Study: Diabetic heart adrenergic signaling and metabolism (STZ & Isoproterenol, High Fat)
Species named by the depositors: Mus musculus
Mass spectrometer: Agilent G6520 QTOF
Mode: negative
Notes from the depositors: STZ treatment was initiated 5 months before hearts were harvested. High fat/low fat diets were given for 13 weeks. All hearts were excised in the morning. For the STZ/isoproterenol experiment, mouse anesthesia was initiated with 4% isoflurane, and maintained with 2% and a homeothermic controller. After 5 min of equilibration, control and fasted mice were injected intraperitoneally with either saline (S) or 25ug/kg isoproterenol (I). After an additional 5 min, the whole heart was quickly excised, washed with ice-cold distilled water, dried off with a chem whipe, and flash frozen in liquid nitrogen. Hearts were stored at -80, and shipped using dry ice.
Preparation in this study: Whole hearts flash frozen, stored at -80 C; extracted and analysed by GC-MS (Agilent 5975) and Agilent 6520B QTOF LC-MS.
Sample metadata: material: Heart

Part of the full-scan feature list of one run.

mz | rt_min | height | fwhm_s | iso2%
794.362 | 26.58 | 1.1e3 | 11 | -
830.377 | 26.58 | 1.1e3 | 7 | -
931.418 | 26.58 | 9.3e2 | 6 | -
388.112 | 26.58 | 8.7e2 | 19 | -
334.127 | 26.58 | 8.4e2 | 10 | -
788.338 | 26.58 | 7.3e2 | 10 | -
721.327 | 26.60 | 1.4e3 | 18 | -
694.316 | 26.60 | 1.2e3 | 21 | -
778.347 | 26.60 | 1.1e3 | 10 | -
876.392 | 26.60 | 1.1e3 | 6 | -
858.381 | 26.60 | 9.8e2 | 11 | -
957.430 | 26.60 | 8.8e2 | 7 | -
866.370 | 26.60 | 7.7e2 | 8 | -
904.408 | 26.60 | 7.6e2 | 5 | -
761.347 | 26.62 | 1.4e3 | 8 | -
749.331 | 26.62 | 1.4e3 | 17 | -
833.357 | 26.62 | 1.4e3 | 11 | -
583.319 | 26.62 | 1.3e3 | 12 | -
464.256 | 26.62 | 1.1e3 | 9 | -
823.356 | 26.62 | 1.1e3 | 18 | -
414.234 | 26.62 | 1.1e3 | 60 | -
533.303 | 26.62 | 1.1e3 | 22 | -
967.419 | 26.62 | 1.1e3 | 11 | -
937.402 | 26.62 | 1.0e3 | 5 | -
895.375 | 26.62 | 1.0e3 | 8 | -
270.886 | 26.62 | 9.9e2 | 18 | -
949.410 | 26.62 | 7.8e2 | 10 | -
894.389 | 26.62 | 7.4e2 | 8 | -
779.352 | 26.63 | 1.4e3 | 11 | -
885.392 | 26.63 | 1.4e3 | 11 | -
929.419 | 26.63 | 1.3e3 | 5 | -
803.349 | 26.63 | 1.2e3 | 12 | -
869.378 | 26.63 | 1.0e3 | 10 | -
876.381 | 26.63 | 9.8e2 | 10 | -
846.368 | 26.63 | 9.6e2 | 15 | -
923.393 | 26.63 | 9.0e2 | 8 | -
993.419 | 26.63 | 8.7e2 | 7 | -
235.910 | 26.63 | 8.4e2 | 8 | -
318.245 | 26.63 | 7.9e2 | 13 | -
913.403 | 26.63 | 7.7e2 | 7 | -
939.406 | 26.65 | 1.3e3 | 8 | 77
903.393 | 26.65 | 1.2e3 | 12 | -
686.352 | 26.65 | 1.1e3 | 18 | -
803.335 | 26.65 | 1.0e3 | 8 | -
485.249 | 26.65 | 9.1e2 | 14 | -
544.278 | 26.65 | 8.9e2 | 28 | -
1039.993 | 26.65 | 8.9e2 | 22 | -
854.385 | 26.65 | 8.1e2 | 9 | -
790.328 | 26.66 | 1.2e3 | 11 | -
821.342 | 26.66 | 1.2e3 | 16 | -
638.312 | 26.66 | 1.0e3 | 11 | -
566.291 | 26.66 | 1.0e3 | 10 | -
919.388 | 26.66 | 1.0e3 | 4 | -
472.228 | 26.66 | 9.8e2 | 10 | -
722.316 | 26.66 | 9.7e2 | 7 | -
259.964 | 26.66 | 9.2e2 | 20 | -
601.305 | 26.66 | 8.8e2 | 7 | -
364.219 | 26.68 | 1.3e3 | 47 | -
827.367 | 26.68 | 1.2e3 | 10 | -
921.386 | 26.68 | 1.1e3 | 12 | -
977.404 | 26.68 | 8.8e2 | 12 | -
479.232 | 26.68 | 8.2e2 | 7 | -
975.406 | 26.68 | 8.1e2 | 5 | -
137.927 | 26.68 | 8.0e2 | 12 | -
937.386 | 26.70 | 1.2e3 | 11 | -
415.257 | 26.70 | 1.0e3 | 14 | -
547.291 | 26.70 | 9.7e2 | 16 | -
321.178 | 26.70 | 9.7e2 | 50 | -
558.287 | 26.70 | 9.1e2 | 6 | -
627.314 | 26.70 | 8.9e2 | 5 | -
650.344 | 26.70 | 8.8e2 | 8 | -
217.088 | 26.70 | 8.6e2 | 54 | -
572.296 | 26.70 | 8.0e2 | 6 | -
649.317 | 26.70 | 7.8e2 | 9 | -
885.380 | 26.71 | 1.2e3 | 14 | -
436.254 | 26.71 | 1.1e3 | 12 | -
525.308 | 26.71 | 1.0e3 | 8 | -
506.274 | 26.71 | 9.2e2 | 11 | -
611.304 | 26.71 | 8.9e2 | 20 | -
633.337 | 26.71 | 8.8e2 | 21 | -
502.319 | 26.71 | 8.7e2 | 9 | -
330.910 | 26.71 | 8.0e2 | 10 | -
451.274 | 26.71 | 8.0e2 | 7 | -
349.004 | 26.73 | 1.4e3 | 8 | -
639.304 | 26.73 | 1.2e3 | 15 | -
610.315 | 26.73 | 1.1e3 | 36 | -
689.338 | 26.73 | 1.0e3 | 14 | -
563.321 | 26.73 | 9.9e2 | 17 | -
600.289 | 26.73 | 8.5e2 | 5 | -
478.269 | 26.73 | 8.0e2 | 5 | -
563.327 | 26.75 | 1.3e3 | 10 | -
117.029 | 26.75 | 1.1e3 | 12 | -
714.343 | 26.75 | 8.5e2 | 17 | -
579.307 | 26.75 | 7.9e2 | 8 | -
367.062 | 26.75 | 7.7e2 | 8 | -
304.153 | 26.76 | 1.3e3 | 59 | -
250.968 | 26.76 | 1.2e3 | 37 | -
739.350 | 26.76 | 1.0e3 | 16 | -
420.236 | 26.76 | 9.6e2 | 26 | -
195.011 | 26.76 | 9.4e2 | 12 | -
